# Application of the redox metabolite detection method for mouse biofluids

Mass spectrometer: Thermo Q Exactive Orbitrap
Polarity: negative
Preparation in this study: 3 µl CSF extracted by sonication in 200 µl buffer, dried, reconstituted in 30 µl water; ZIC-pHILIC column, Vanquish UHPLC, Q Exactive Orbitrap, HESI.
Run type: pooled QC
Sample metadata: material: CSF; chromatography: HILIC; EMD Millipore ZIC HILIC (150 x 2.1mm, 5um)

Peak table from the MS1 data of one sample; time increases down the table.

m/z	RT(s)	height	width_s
80.966	1223	9.3e4	6
115.041	1223	9.1e4	8
172.919	1223	4.1e4	12
282.905	1223	4.1e4	17
488.787	1223	3.9e4	17
143.109	1224	5.2e5	17
157.125	1224	4.4e5	9
135.031	1224	2.6e5	11
121.030	1224	2.4e5	15
129.093	1224	1.1e5	11
293.178	1224	1.1e5	28
117.021	1224	9.9e4	8
382.822	1224	7.9e4	10
99.009	1224	7.2e4	66
160.951	1226	1.3e5	15
178.935	1226	4.9e4	23
94.994	1227	3.1e5	5
182.933	1227	5.0e4	21
154.961	1227	4.3e4	29
464.768	1229	3.8e4	9
220.890	1229	2.6e5	13
236.864	1229	5.9e4	10
326.862	1231	9.3e4	6
94.996	1232	3.0e5	5
175.025	1234	5.5e5	12
72.970	1234	1.7e5	12
326.853	1234	1.2e5	20
366.845	1234	7.6e4	20
118.959	1234	5.6e4	35
448.791	1234	5.4e4	14
95.986	1234	4.6e4	20
464.764	1234	4.1e4	9
91.022	1235	6.7e5	9
100.986	1235	2.8e5	12
220.888	1235	2.7e5	18
89.025	1235	2.2e5	12
128.036	1235	1.4e5	12
90.971	1235	1.3e5	12
87.045	1235	1.2e5	12
236.862	1235	8.7e4	14
382.819	1235	7.0e4	15
94.993	1237	3.3e5	11
121.030	1237	2.4e5	11
260.880	1237	1.8e5	18
222.886	1237	4.7e4	9
398.793	1237	4.2e4	9
160.950	1238	1.3e5	17
276.854	1238	9.7e4	14
93.035	1238	8.7e4	12
115.077	1240	3.1e5	11
165.020	1240	1.6e5	11
172.958	1240	1.2e5	11
342.827	1240	9.8e4	15
432.817	1240	4.4e4	23
143.108	1241	5.0e5	12
157.124	1241	4.5e5	12
165.041	1241	2.6e5	12
135.030	1241	2.6e5	12
171.139	1241	2.1e5	12
151.041	1241	9.7e4	26
115.041	1241	9.2e4	15
200.943	1241	6.4e4	18
162.960	1241	5.9e4	11
129.093	1243	1.1e5	24
182.932	1243	5.2e4	18
94.993	1244	3.4e5	9
115.077	1244	2.8e5	8
101.061	1244	1.2e5	18
80.965	1244	1.1e5	26
121.030	1246	2.3e5	8
135.971	1246	2.0e5	18
90.972	1246	1.4e5	14
110.025	1246	8.9e4	26
100.986	1247	2.5e5	6
157.124	1249	4.6e5	14
76.970	1249	1.2e5	26
101.025	1250	8.2e4	29
94.993	1252	3.7e5	11
135.972	1252	2.0e5	8
129.020	1252	1.1e5	26
115.041	1252	9.7e4	14
165.020	1253	1.5e5	14
140.979	1255	8.2e4	24
